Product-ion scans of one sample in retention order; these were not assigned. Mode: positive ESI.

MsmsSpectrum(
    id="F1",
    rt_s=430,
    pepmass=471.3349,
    mass_to_charge=np.array([110.0990,147.0957,147.1174,184.8976,202.0797,208.7977,288.2307,294.2220,336.1873,353.9017,386.3796,454.1646,469.3724,471.3318]),
    i=np.array([19,14,16,26,25,27,14,20,20,25,26,20,22,100])
)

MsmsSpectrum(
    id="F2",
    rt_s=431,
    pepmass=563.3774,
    mass_to_charge=np.array([93.0674,101.0600,128.9515,158.9529,226.9669,234.9731,314.2567,373.8698,389.2486,503.0986,517.3855,520.3414,560.1345,563.3765]),
    i=np.array([19,24,24,22,24,19,20,24,24,23,22,22,23,100])
)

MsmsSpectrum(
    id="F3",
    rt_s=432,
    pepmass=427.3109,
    mass_to_charge=np.array([118.0803,131.0004,166.9939,199.1285,223.1273,249.1095,257.2129,264.9468,272.9399,299.2548,327.1584,340.2022,370.2763,371.3993]),
    i=np.array([100,70,78,74,98,74,100,85,83,87,93,78,85,76])
)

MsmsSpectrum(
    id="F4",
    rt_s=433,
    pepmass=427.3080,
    mass_to_charge=np.array([123.9764,151.0395,151.9655,175.8029,183.9895,184.8896,233.1523,237.2331,261.1541,285.1239,306.3442,399.3022,425.2963,425.3879]),
    i=np.array([79,72,74,96,96,61,79,70,63,63,79,65,74,100])
)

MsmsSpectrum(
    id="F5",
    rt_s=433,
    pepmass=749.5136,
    mass_to_charge=np.array([183.9058,203.0715,205.0889,269.1033,305.1609,309.1933,345.2614,357.1554,400.2254,401.2135,402.8296,433.3044,698.9327,709.3804]),
    i=np.array([72,60,77,65,73,87,98,62,72,68,100,60,80,92])
)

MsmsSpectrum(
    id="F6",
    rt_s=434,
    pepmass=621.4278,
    mass_to_charge=np.array([144.0939,192.1693,232.8971,294.2460,311.2976,340.3677,411.1812,429.2127,482.7952,587.3797,618.4432,619.1215,619.4435,619.5723]),
    i=np.array([64,55,73,66,72,56,64,59,70,69,67,89,100,61])
)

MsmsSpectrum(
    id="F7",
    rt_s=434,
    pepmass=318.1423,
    mass_to_charge=np.array([103.9314,105.0716,106.0502,114.0120,116.0061,121.0670,123.0034,128.0583,133.0929,141.0208,142.0349,143.0900,176.0697,178.1240]),
    i=np.array([26,28,28,100,61,29,27,25,29,88,25,26,28,26])
)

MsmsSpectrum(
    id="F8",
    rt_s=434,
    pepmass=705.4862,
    mass_to_charge=np.array([158.9582,162.9018,187.0230,233.1768,262.1105,265.9622,288.9208,301.0897,495.2554,498.2984,514.3711,524.3540,546.4067,690.5453]),
    i=np.array([69,66,75,68,64,73,75,66,69,93,66,100,75,71])
)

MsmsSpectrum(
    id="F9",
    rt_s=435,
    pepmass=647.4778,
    mass_to_charge=np.array([198.1191,253.1913,276.8208,376.0361,411.9689,427.4131,439.3454,457.7776,529.0816,603.4156,603.4890,607.4794,644.7419,647.4750]),
    i=np.array([20,19,20,21,20,19,23,19,19,25,19,20,29,100])
)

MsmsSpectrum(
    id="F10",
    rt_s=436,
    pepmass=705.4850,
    mass_to_charge=np.array([117.1029,257.3188,286.0998,313.1857,322.1173,340.7429,363.7724,369.3051,397.2057,447.3877,611.4459,643.4493,702.4479,703.4241]),
    i=np.array([61,58,63,72,61,66,58,61,60,61,78,69,100,63])
)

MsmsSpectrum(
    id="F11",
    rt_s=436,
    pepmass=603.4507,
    mass_to_charge=np.array([99.8713,117.0921,187.0830,234.8881,250.1761,259.0905,282.8939,299.9927,410.8712,413.2589,430.2325,517.3715,518.4011,542.3532]),
    i=np.array([59,41,45,44,39,51,52,47,49,46,44,100,44,66])
)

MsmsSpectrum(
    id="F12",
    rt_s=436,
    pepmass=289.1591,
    mass_to_charge=np.array([141.0665,171.0930,189.9468,211.1428,216.1366,217.1425,227.8558,230.1598,233.0889,239.7261,258.1807,272.2008,273.2079,274.2102]),
    i=np.array([15,16,16,15,19,16,15,17,15,15,36,100,81,26])
)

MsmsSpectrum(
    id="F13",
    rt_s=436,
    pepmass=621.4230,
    mass_to_charge=np.array([121.0993,129.9822,155.0654,225.0733,233.1132,259.1803,271.1449,277.2185,289.9131,341.3677,449.3769,477.2104,558.3301,618.4083]),
    i=np.array([75,79,79,80,68,87,71,68,77,84,77,77,77,100])
)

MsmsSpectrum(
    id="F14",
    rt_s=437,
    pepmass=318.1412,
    mass_to_charge=np.array([91.0568,106.0564,114.0111,116.9543,121.0677,134.1051,135.1054,141.0219,142.0270,143.0161,144.0231,159.1164,161.0940,178.1135]),
    i=np.array([32,42,97,34,34,33,35,100,33,89,33,33,40,32])
)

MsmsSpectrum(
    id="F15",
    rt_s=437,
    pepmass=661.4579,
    mass_to_charge=np.array([115.0722,117.0942,184.8763,252.8717,277.1887,315.2495,324.1888,327.0908,379.4403,383.1357,489.6686,610.7128,615.4485,658.4082]),
    i=np.array([60,58,60,61,54,59,56,52,65,100,61,67,60,56])
)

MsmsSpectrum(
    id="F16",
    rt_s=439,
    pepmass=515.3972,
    mass_to_charge=np.array([95.0906,105.0034,173.0850,297.1999,328.2903,378.6883,462.7648,477.2926,503.7959,512.4139,513.2748,513.4071,513.4822,515.3923]),
    i=np.array([10,10,11,10,9,10,13,12,10,11,11,12,11,100])
)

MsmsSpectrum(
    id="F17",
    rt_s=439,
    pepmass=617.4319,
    mass_to_charge=np.array([129.9912,164.1081,181.2035,217.1950,233.8124,263.1135,339.2563,363.1347,401.2846,440.3221,500.4377,599.6473,614.3821,614.8811]),
    i=np.array([50,52,56,67,48,48,50,56,100,50,50,51,63,52])
)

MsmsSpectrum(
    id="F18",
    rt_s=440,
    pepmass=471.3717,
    mass_to_charge=np.array([121.1015,174.0317,184.8871,192.0978,232.8518,250.0611,306.1306,362.1916,391.0340,429.3633,445.0878,457.3094,465.8398,471.3664]),
    i=np.array([8,8,8,9,8,10,12,27,9,8,8,8,8,100])
)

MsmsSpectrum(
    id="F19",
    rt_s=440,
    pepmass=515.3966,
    mass_to_charge=np.array([132.0895,156.9471,203.8013,215.1525,240.1576,250.0623,254.1138,306.1042,306.1356,333.1694,403.1458,406.2006,440.0550,513.4147]),
    i=np.array([100,98,87,77,77,73,77,93,77,87,80,73,89,79])
)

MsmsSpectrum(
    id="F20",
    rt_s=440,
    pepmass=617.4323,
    mass_to_charge=np.array([133.0772,134.9989,157.0793,231.1330,331.2214,344.8034,346.7463,346.7982,361.3318,409.1582,419.2195,572.5988,580.0188,611.4062]),
    i=np.array([77,79,74,81,87,100,92,81,81,77,75,89,96,89])
)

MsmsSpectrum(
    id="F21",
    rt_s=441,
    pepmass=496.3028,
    mass_to_charge=np.array([109.0783,131.0030,143.8529,169.0839,206.1521,211.1340,225.1509,253.1344,289.1578,328.3373,352.2643,358.8995,455.8295,494.7596]),
    i=np.array([62,64,86,81,75,83,67,71,68,92,79,69,100,67])
)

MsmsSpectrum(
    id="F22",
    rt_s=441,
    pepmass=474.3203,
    mass_to_charge=np.array([107.0878,174.0329,192.1364,194.0003,217.1833,245.1210,245.1678,250.0624,306.1228,307.1248,362.1855,389.2453,418.2362,471.3727]),
    i=np.array([24,24,26,25,25,26,27,100,85,34,77,23,34,76])
)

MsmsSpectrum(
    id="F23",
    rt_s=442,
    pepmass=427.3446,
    mass_to_charge=np.array([105.0748,116.9974,184.8844,184.9521,226.1824,247.2257,266.0369,298.1993,358.2286,405.7715,412.9998,423.9803,425.2394,427.3387]),
    i=np.array([19,18,15,11,11,13,12,10,11,12,14,11,16,100])
)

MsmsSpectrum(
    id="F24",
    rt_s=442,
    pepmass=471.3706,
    mass_to_charge=np.array([118.0654,186.2373,207.0160,237.1200,250.0610,306.1230,310.9530,362.1851,363.2107,369.3470,429.2957,435.6780,453.3302,469.3258]),
    i=np.array([35,34,32,38,100,77,29,88,28,27,30,36,33,33])
)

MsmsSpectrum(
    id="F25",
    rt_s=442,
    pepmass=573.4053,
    mass_to_charge=np.array([157.1242,181.9518,184.8790,185.1578,202.0152,263.2492,285.0268,346.7945,447.2444,450.0731,465.1743,496.2777,536.3765,571.3443]),
    i=np.array([88,87,83,85,92,79,87,81,83,81,88,100,85,90])
)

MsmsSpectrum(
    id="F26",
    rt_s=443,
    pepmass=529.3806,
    mass_to_charge=np.array([99.0257,186.8815,198.9744,222.9107,253.1723,277.1024,343.2787,375.7081,422.0849,432.7582,445.3102,483.3907,492.3409,506.4216]),
    i=np.array([92,79,94,85,98,81,85,100,87,89,85,81,94,81])
)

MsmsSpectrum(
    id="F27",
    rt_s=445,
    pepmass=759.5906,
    mass_to_charge=np.array([101.0621,263.2071,265.9653,281.3125,303.1272,405.1661,467.3141,520.9005,597.3538,646.5725,701.4769,757.9170,758.0046,759.5850]),
    i=np.array([26,21,21,21,19,22,24,20,20,22,22,22,27,100])
)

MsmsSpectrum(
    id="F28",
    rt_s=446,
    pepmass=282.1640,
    mass_to_charge=np.array([101.9585,107.0523,108.0580,120.0564,154.0647,163.1204,171.0997,180.0851,183.0666,184.0708,196.1184,224.1456,226.0969,282.1655]),
    i=np.array([47,73,48,72,58,44,48,45,67,43,51,58,100,91])
)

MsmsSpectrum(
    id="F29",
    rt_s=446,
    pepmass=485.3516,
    mass_to_charge=np.array([146.0959,184.8898,224.1635,260.1359,288.2583,290.7846,308.1587,330.0706,368.0286,369.2782,437.2706,439.3415,483.3598,485.3460]),
    i=np.array([22,37,17,19,17,20,22,20,25,23,19,20,16,100])
)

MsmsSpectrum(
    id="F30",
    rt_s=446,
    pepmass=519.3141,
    mass_to_charge=np.array([129.9844,171.9505,176.9026,203.2022,268.3011,291.8853,352.9407,358.2287,390.4321,508.9375,516.1061,516.4136,517.3927,519.3189]),
    i=np.array([72,74,69,61,93,82,67,69,69,80,71,61,100,85])
)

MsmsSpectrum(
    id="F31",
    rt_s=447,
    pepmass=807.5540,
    mass_to_charge=np.array([147.1008,156.9896,175.0730,184.8910,234.1780,250.1731,282.8806,289.1478,298.1995,301.1584,455.3030,511.3922,531.3231,588.7371]),
    i=np.array([76,83,78,78,87,76,85,76,78,96,98,100,85,80])
)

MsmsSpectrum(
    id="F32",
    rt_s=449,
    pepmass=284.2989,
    mass_to_charge=np.array([116.9691,117.0577,165.0658,170.7938,183.1135,185.1196,197.1092,198.1332,199.1374,211.1110,213.0936,225.0878,240.1741,242.0955]),
    i=np.array([59,61,72,55,59,65,65,57,57,61,74,59,100,63])
)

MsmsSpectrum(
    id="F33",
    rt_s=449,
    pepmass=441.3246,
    mass_to_charge=np.array([131.0850,172.1595,173.0982,193.0646,242.8517,285.2050,314.1304,343.8839,381.2375,397.2574,419.3338,425.2724,438.7786,441.3207]),
    i=np.array([17,15,18,17,18,23,17,18,17,18,21,20,22,100])
)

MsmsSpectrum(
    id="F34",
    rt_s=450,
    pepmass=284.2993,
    mass_to_charge=np.array([111.9130,154.0682,170.0947,171.1091,182.0833,183.1107,184.1084,186.1884,198.1294,210.0827,224.1575,226.1644,247.2507,270.1147]),
    i=np.array([58,66,71,100,58,78,58,57,70,77,63,54,63,96])
)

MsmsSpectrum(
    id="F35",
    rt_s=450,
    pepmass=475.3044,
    mass_to_charge=np.array([61.8954,94.8734,147.0742,147.1176,152.1866,154.0706,175.0207,200.8288,251.0486,252.0478,307.1100,308.1076,363.1712,364.1768]),
    i=np.array([8,8,10,8,8,8,8,8,100,10,25,13,43,14])
)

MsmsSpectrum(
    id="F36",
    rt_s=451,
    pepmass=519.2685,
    mass_to_charge=np.array([120.0851,134.0755,236.1189,251.0376,251.1353,252.9761,361.1010,471.3674,496.7137,499.4232,503.2278,514.2222,517.3264,517.3661]),
    i=np.array([59,65,68,56,99,58,69,60,62,75,100,59,57,63])
)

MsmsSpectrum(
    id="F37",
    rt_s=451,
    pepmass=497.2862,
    mass_to_charge=np.array([163.1534,207.7868,222.1505,235.0496,249.0251,287.1272,329.1562,408.2245,411.2581,441.2171,442.2061,490.9285,495.2539,497.2803]),
    i=np.array([14,14,16,14,15,15,16,20,15,58,30,14,29,100])
)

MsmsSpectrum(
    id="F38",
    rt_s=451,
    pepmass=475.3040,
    mass_to_charge=np.array([89.0228,100.9361,153.0802,199.8878,250.9540,251.0479,252.0525,289.0899,307.1102,308.1140,363.1713,364.1714,401.2313,433.2840]),
    i=np.array([7,8,6,6,7,100,13,15,46,14,18,8,9,7])
)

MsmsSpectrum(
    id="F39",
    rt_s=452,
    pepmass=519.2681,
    mass_to_charge=np.array([95.0887,157.0194,171.1033,251.1430,263.0521,315.1856,401.2177,423.4843,425.2145,472.4783,479.2650,480.2706,517.3712,517.4857]),
    i=np.array([23,23,25,22,24,28,20,20,20,26,100,35,51,23])
)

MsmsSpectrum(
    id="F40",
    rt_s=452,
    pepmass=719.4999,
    mass_to_charge=np.array([118.0956,157.1241,221.1547,252.0524,317.2702,371.0968,420.9325,513.3192,519.2660,520.2647,605.8918,669.6392,689.4263,706.4195]),
    i=np.array([27,27,24,22,26,23,27,25,100,31,26,25,23,25])
)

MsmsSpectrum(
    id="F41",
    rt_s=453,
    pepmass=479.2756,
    mass_to_charge=np.array([184.8833,191.8991,226.0505,251.0468,252.0471,261.3215,276.2613,293.8127,308.0984,318.7573,342.7882,354.1454,365.1854,479.2686]),
    i=np.array([7,4,4,14,8,4,4,4,6,4,4,4,6,100])
)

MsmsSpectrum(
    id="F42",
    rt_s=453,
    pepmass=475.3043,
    mass_to_charge=np.array([153.0642,175.0134,184.8897,233.0409,251.0477,252.0508,289.0998,307.1098,308.1212,363.1726,364.1731,401.2253,402.2267,475.3054]),
    i=np.array([9,9,8,9,100,25,8,54,13,41,8,19,7,10])
)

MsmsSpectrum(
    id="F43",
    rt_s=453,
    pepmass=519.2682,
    mass_to_charge=np.array([107.0486,184.9817,191.1141,209.0396,308.1060,399.2706,402.2189,461.1690,464.0970,473.0840,479.2676,480.2728,503.2757,517.4222]),
    i=np.array([30,32,30,29,31,29,39,30,29,31,100,90,34,31])
)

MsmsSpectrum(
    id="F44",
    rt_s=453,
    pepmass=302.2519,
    mass_to_charge=np.array([91.0587,98.8831,149.1328,160.1145,182.2175,197.8977,212.2367,230.1555,243.1655,272.2054,286.2162,287.2208,288.2188,302.2478]),
    i=np.array([10,10,9,9,9,10,21,24,12,25,76,32,13,100])
)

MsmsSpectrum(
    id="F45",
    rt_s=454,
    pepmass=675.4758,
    mass_to_charge=np.array([156.9395,217.1567,252.8904,346.8016,371.1619,391.2816,400.6996,504.3140,519.2550,557.3141,593.2045,620.4200,672.9393,673.4078]),
    i=np.array([87,81,83,85,75,100,91,83,89,81,87,89,94,81])
)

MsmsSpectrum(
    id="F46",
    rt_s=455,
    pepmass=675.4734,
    mass_to_charge=np.array([158.9606,174.0341,203.0630,306.2851,315.1502,342.1363,371.1543,404.9097,416.0426,495.2374,519.2621,537.2199,640.0201,675.4681]),
    i=np.array([18,17,17,21,25,18,17,19,17,17,31,18,22,100])
)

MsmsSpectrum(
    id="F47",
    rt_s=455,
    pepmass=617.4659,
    mass_to_charge=np.array([271.0692,322.9962,346.7878,361.2180,385.1603,485.9142,507.5954,509.1379,520.2646,531.2168,596.9160,614.3522,615.3688,617.4593]),
    i=np.array([16,17,17,16,19,17,18,16,17,20,21,18,18,100])
)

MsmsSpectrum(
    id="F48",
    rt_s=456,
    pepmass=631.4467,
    mass_to_charge=np.array([109.1428,116.9673,129.9913,134.0963,158.9623,181.7908,184.8926,225.0435,225.9790,234.0744,286.0123,531.0294,628.5924,631.4390]),
    i=np.array([12,14,11,12,13,11,13,12,13,12,12,12,13,100])
)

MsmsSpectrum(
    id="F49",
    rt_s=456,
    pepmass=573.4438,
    mass_to_charge=np.array([107.0878,184.9684,189.1165,307.1080,321.1286,328.8028,371.2736,487.3548,519.2543,531.3294,535.4229,570.3345,570.3771,571.7040]),
    i=np.array([83,73,75,75,100,75,90,76,80,85,85,78,80,80])
)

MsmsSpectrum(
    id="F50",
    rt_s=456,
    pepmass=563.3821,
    mass_to_charge=np.array([171.0982,199.1346,201.0433,254.0124,289.2154,310.3182,327.3464,329.1674,354.2994,468.9035,523.4050,561.3654,561.4045,563.3778]),
    i=np.array([23,30,27,25,28,28,24,29,31,27,31,40,29,100])
)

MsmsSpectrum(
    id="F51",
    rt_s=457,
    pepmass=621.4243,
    mass_to_charge=np.array([144.9866,160.0457,260.0653,282.9274,312.0456,312.1721,331.1057,340.3654,341.0663,367.1281,486.2614,521.7598,618.4276,619.4070]),
    i=np.array([29,34,25,28,27,28,28,32,29,26,40,38,53,100])
)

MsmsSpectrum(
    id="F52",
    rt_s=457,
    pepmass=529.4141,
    mass_to_charge=np.array([110.0470,125.0581,125.1004,227.0693,243.8887,342.2766,377.2414,391.8610,447.8466,472.5782,526.5305,526.8319,527.3240,527.5128]),
    i=np.array([61,59,63,59,63,61,66,55,63,59,61,55,100,58])
)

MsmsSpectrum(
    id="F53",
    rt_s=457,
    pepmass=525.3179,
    mass_to_charge=np.array([75.0868,184.8889,204.9622,228.1472,230.1628,250.1667,276.1235,284.8253,397.1779,414.8828,415.0287,480.2324,504.5782,514.1231]),
    i=np.array([70,59,61,56,56,62,100,62,84,72,60,78,72,62])
)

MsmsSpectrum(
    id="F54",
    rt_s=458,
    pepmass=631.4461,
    mass_to_charge=np.array([151.1571,198.0883,201.1534,225.0494,227.0513,281.0542,285.0437,286.0156,319.1771,392.2196,407.2644,427.2776,582.4420,631.4456]),
    i=np.array([28,23,25,25,26,24,23,25,29,23,23,27,24,100])
)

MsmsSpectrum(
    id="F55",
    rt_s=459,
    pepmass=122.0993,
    mass_to_charge=np.array([103.9537,104.0653,106.0669,107.0739]),
    i=np.array([38,44,100,54])
)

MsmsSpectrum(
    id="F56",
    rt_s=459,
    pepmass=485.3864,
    mass_to_charge=np.array([107.0424,173.1531,185.8843,210.9981,229.1764,247.1098,259.1641,343.1312,360.1220,397.1777,416.8876,457.7015,479.2644,483.3485]),
    i=np.array([53,79,71,54,56,66,56,56,100,56,53,57,77,70])
)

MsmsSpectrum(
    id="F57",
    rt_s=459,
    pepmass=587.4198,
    mass_to_charge=np.array([217.9671,232.0992,233.1221,250.8911,275.0851,293.2468,316.9620,397.2888,519.2556,519.2629,543.2709,543.4581,585.3147,585.8619]),
    i=np.array([59,57,61,61,57,72,58,59,80,100,67,58,71,67])
)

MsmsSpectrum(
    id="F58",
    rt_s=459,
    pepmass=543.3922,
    mass_to_charge=np.array([144.9314,155.9638,158.0936,168.1148,252.8842,342.3500,376.2793,454.2924,471.4796,476.4538,498.3918,505.3406,541.6115,543.3868]),
    i=np.array([10,9,8,9,8,10,9,9,9,8,8,15,8,100])
)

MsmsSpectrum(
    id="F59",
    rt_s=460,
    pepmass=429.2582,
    mass_to_charge=np.array([45.9574,137.1301,172.0027,194.0696,215.8975,239.8832,259.0872,281.3192,284.0900,293.1252,324.2245,359.1822,426.2782,427.3350]),
    i=np.array([78,62,52,32,51,49,33,51,40,100,30,25,32,36])
)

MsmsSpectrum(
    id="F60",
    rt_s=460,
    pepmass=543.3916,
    mass_to_charge=np.array([95.9523,169.1071,184.8933,185.1279,202.0235,215.8126,253.0867,309.3439,312.1225,396.2498,511.4004,526.5435,529.4155,540.3011]),
    i=np.array([82,82,73,71,71,79,82,75,71,71,71,75,71,100])
)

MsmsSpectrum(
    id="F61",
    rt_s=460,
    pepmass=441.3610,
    mass_to_charge=np.array([87.8959,116.0669,123.0850,128.9855,150.0871,153.0544,197.0782,207.0329,240.8797,259.1991,295.8563,365.2805,371.3690,439.3744]),
    i=np.array([90,80,100,78,73,76,71,81,69,83,100,66,80,71])
)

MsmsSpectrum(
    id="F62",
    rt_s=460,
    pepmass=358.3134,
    mass_to_charge=np.array([146.1006,167.0429,182.0939,184.8842,235.1655,240.1698,246.1158,254.0945,268.2812,307.1181,314.2111,315.1961,338.2451,356.2872]),
    i=np.array([81,92,67,77,88,58,60,48,65,100,21,81,75,71])
)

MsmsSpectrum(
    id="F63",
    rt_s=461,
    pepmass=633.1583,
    mass_to_charge=np.array([116.0777,162.0848,197.9733,224.0709,226.9531,324.9091,353.1759,359.2084,441.1952,497.2990,513.1933,526.1463,591.4484,631.4374]),
    i=np.array([25,26,25,30,25,31,26,29,27,26,27,27,29,100])
)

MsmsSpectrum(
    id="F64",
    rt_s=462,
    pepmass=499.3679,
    mass_to_charge=np.array([109.1031,174.1076,184.8908,225.0372,238.8238,245.0865,291.8713,292.8787,346.7942,463.4113,496.4916,497.2758,497.3008,497.3363]),
    i=np.array([64,74,68,58,64,85,68,83,62,59,62,100,70,58])
)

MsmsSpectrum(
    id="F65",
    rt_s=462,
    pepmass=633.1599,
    mass_to_charge=np.array([79.0384,101.0601,179.9704,226.9551,250.1695,280.1286,357.0701,546.3459,562.5132,563.4152,566.2628,629.4152,631.4294,633.1525]),
    i=np.array([22,27,23,27,28,24,24,24,24,32,27,29,71,100])
)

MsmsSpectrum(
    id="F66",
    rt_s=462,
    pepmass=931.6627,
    mass_to_charge=np.array([155.0726,174.0524,203.0715,237.2271,287.0919,288.1161,305.0981,323.1085,324.1168,352.8394,541.1249,579.6828,591.2935,699.4720]),
    i=np.array([41,44,45,47,60,58,54,100,49,44,42,46,46,53])
)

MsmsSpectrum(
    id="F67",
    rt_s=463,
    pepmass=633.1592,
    mass_to_charge=np.array([106.0748,161.0983,251.0394,282.7667,284.0432,288.1637,299.0682,328.7053,355.0743,471.2336,519.7659,630.4026,631.4040,633.1505]),
    i=np.array([19,20,20,20,19,19,20,19,19,21,20,20,51,100])
)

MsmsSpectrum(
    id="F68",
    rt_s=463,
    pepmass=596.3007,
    mass_to_charge=np.array([109.1032,184.9007,312.3339,316.1760,352.7987,400.7876,441.2079,490.5365,497.2732,498.2930,500.9278,593.3638,593.4255,594.3616]),
    i=np.array([53,52,50,58,58,48,100,55,88,53,49,58,50,47])
)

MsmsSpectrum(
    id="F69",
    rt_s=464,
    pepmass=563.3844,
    mass_to_charge=np.array([60.9549,133.0520,151.9657,199.1402,218.0818,226.9553,310.3041,371.1815,436.1975,502.9790,521.3370,523.3976,525.4167,561.3979]),
    i=np.array([81,97,66,83,72,100,67,72,72,71,84,79,69,69])
)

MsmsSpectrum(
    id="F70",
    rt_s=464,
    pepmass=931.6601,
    mass_to_charge=np.array([231.1028,259.0953,277.1010,287.0937,295.1245,299.1315,306.1100,323.1108,347.7515,362.1505,497.2907,762.5139,928.6677,929.6995]),
    i=np.array([49,76,49,78,52,51,61,100,49,53,54,51,50,67])
)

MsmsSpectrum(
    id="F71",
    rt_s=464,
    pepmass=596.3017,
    mass_to_charge=np.array([147.0719,184.8898,237.1140,278.1704,326.3533,441.2118,497.2798,498.2852,499.2990,500.2957,594.3958,594.4443,594.6481,596.2952]),
    i=np.array([4,6,4,5,5,6,7,4,6,4,4,4,5,100])
)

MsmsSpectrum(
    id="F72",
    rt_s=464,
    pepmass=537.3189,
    mass_to_charge=np.array([61.8845,184.8926,190.9466,251.0426,276.8806,299.3037,309.3268,405.2107,441.2167,495.2868,498.2855,534.8660,535.2573,535.3646]),
    i=np.array([97,77,73,76,90,81,77,77,79,76,74,76,87,100])
)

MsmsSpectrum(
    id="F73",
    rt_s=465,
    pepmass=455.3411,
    mass_to_charge=np.array([142.1608,148.0559,156.9497,164.0700,195.9151,206.0550,269.8814,277.8751,345.1769,359.0241,391.0578,397.2415,409.3316,433.6865]),
    i=np.array([93,72,76,91,81,78,78,79,93,79,78,79,88,100])
)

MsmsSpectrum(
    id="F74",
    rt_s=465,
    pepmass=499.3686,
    mass_to_charge=np.array([109.0970,133.0980,150.1068,155.7999,158.0963,158.9658,203.1796,239.1010,300.2031,385.0670,461.2593,472.2106,497.2634,499.3675]),
    i=np.array([29,28,29,26,42,27,30,27,25,29,27,27,28,100])
)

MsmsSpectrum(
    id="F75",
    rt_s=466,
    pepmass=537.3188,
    mass_to_charge=np.array([148.0800,164.1082,175.0150,184.8945,271.3284,279.0706,282.2798,286.3422,288.7925,308.9803,385.3912,426.8375,435.4123,495.9779]),
    i=np.array([93,81,69,72,100,72,88,76,74,79,74,72,72,81])
)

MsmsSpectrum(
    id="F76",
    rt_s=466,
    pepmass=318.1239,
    mass_to_charge=np.array([107.0499,119.0889,132.0863,154.0205,167.0431,188.0998,196.0671,197.0847,232.0751,236.1312,260.0601,262.0511,316.1243,316.2646]),
    i=np.array([67,39,39,70,48,39,40,86,39,40,100,39,44,52])
)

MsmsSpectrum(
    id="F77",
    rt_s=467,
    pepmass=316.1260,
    mass_to_charge=np.array([107.0495,129.0083,135.0834,154.0202,154.0682,168.0826,188.1025,196.0711,196.0896,197.0856,217.0288,260.0536,262.0571,300.2340]),
    i=np.array([50,29,38,100,36,42,28,40,36,42,28,65,32,31])
)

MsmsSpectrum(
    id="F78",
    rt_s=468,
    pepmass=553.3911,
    mass_to_charge=np.array([118.0979,204.0003,304.9320,313.1916,314.1941,314.3420,330.1683,346.2204,457.9226,512.8152,547.8921,551.3394,551.4009,551.6147]),
    i=np.array([43,42,51,66,47,43,46,46,47,42,52,100,46,81])
)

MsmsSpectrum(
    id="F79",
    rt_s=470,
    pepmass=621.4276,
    mass_to_charge=np.array([111.0387,147.0982,240.9600,273.0289,285.1677,305.9612,322.1919,330.2764,370.3188,555.4597,572.4363,577.4177,618.4197,619.3973]),
    i=np.array([78,74,76,88,76,67,72,78,67,67,100,76,84,97])
)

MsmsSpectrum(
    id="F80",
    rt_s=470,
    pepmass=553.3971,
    mass_to_charge=np.array([113.1330,117.9679,123.1180,151.1323,285.2144,288.2002,303.1094,313.1826,332.8528,380.9374,435.3365,484.3661,550.5060,551.3477]),
    i=np.array([41,39,38,34,33,38,36,100,34,37,34,35,65,97])
)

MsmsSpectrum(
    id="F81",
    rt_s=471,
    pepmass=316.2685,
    mass_to_charge=np.array([74.9762,156.0157,157.1015,168.0758,168.9982,171.0848,185.1210,213.1134,216.1195,232.8757,260.0591,286.2068,300.2278,301.2419]),
    i=np.array([61,69,61,72,65,71,73,76,63,77,63,63,100,95])
)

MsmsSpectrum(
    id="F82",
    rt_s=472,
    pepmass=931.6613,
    mass_to_charge=np.array([122.0977,137.0251,231.1059,241.0906,277.1091,287.0950,305.1072,307.1006,323.1149,699.4723,929.2145,929.6642,929.7075,931.6491]),
    i=np.array([15,11,13,13,26,18,20,14,24,21,11,28,13,100])
)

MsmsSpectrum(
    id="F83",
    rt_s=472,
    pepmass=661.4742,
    mass_to_charge=np.array([179.0744,212.1182,225.0761,225.0999,233.2070,277.2115,291.8951,334.2488,437.1910,495.2550,503.6749,549.3397,614.3816,657.9120]),
    i=np.array([100,38,60,46,36,35,35,35,38,48,43,97,35,41])
)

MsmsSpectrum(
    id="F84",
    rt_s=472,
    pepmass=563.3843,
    mass_to_charge=np.array([137.1323,163.1177,180.1359,212.9161,254.1427,286.1835,338.2158,547.8215,560.3890,561.2441,561.2818,561.3786,561.4257,563.3806]),
    i=np.array([19,20,22,19,19,24,40,23,27,22,21,88,22,100])
)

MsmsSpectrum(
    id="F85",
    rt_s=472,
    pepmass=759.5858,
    mass_to_charge=np.array([127.0803,166.1207,221.1756,233.1645,319.2975,357.2232,423.2030,506.4301,683.4294,737.6763,757.4467,757.5165,758.0147,759.5840]),
    i=np.array([31,38,27,28,34,31,28,32,27,27,40,68,46,100])
)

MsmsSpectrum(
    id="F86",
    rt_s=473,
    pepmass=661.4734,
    mass_to_charge=np.array([151.0739,161.0553,196.1407,219.0616,226.0208,243.9415,380.8760,418.2625,440.2054,473.2836,494.2329,624.5320,659.4656,661.4641]),
    i=np.array([32,33,33,24,24,25,27,24,28,28,27,27,24,100])
)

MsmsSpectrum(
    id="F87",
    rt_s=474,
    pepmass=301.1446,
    mass_to_charge=np.array([91.0532,113.0613,129.0738,166.0875,180.1201,185.1141,196.1351,198.1303,199.1317,212.1374,212.2377,284.2579,286.1603,299.2150]),
    i=np.array([100,48,42,46,54,97,41,95,41,54,86,43,42,59])
)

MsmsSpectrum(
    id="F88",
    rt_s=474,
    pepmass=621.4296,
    mass_to_charge=np.array([122.0935,129.9890,168.1149,199.1261,209.0167,236.9270,240.1114,341.3640,427.2610,429.2834,575.3787,618.3452,618.4236,619.3956]),
    i=np.array([85,100,89,96,83,83,100,87,94,94,81,96,94,100])
)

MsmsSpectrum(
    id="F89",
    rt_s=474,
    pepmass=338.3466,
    mass_to_charge=np.array([95.1004,96.0800,97.0669,107.0916,107.9691,108.0643,181.1796,213.1547,226.8445,232.1267,239.1502,256.2638,257.2635,308.0086]),
    i=np.array([20,16,16,16,17,15,18,18,15,19,17,100,38,16])
)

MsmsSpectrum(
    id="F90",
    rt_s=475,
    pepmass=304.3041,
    mass_to_charge=np.array([91.0565,122.1023,130.1048,137.0836,147.1008,159.0939,198.9942,212.2405,219.1177,272.1386,277.1556,287.1478,287.2254,304.3039]),
    i=np.array([45,30,32,32,35,30,32,100,38,38,35,44,41,52])
)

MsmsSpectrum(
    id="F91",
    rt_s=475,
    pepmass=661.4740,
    mass_to_charge=np.array([151.8922,185.8872,207.0700,216.9166,224.2113,225.0751,305.1615,362.2595,383.1480,437.2067,445.3358,549.3453,550.3502,658.4313]),
    i=np.array([41,44,49,38,38,100,42,39,40,38,42,62,58,45])
)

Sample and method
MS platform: maXis
Dose: 10 µM
Run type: standard
Extract: methanol
Dataset: NIH Pharmacologically Active Library
Accession: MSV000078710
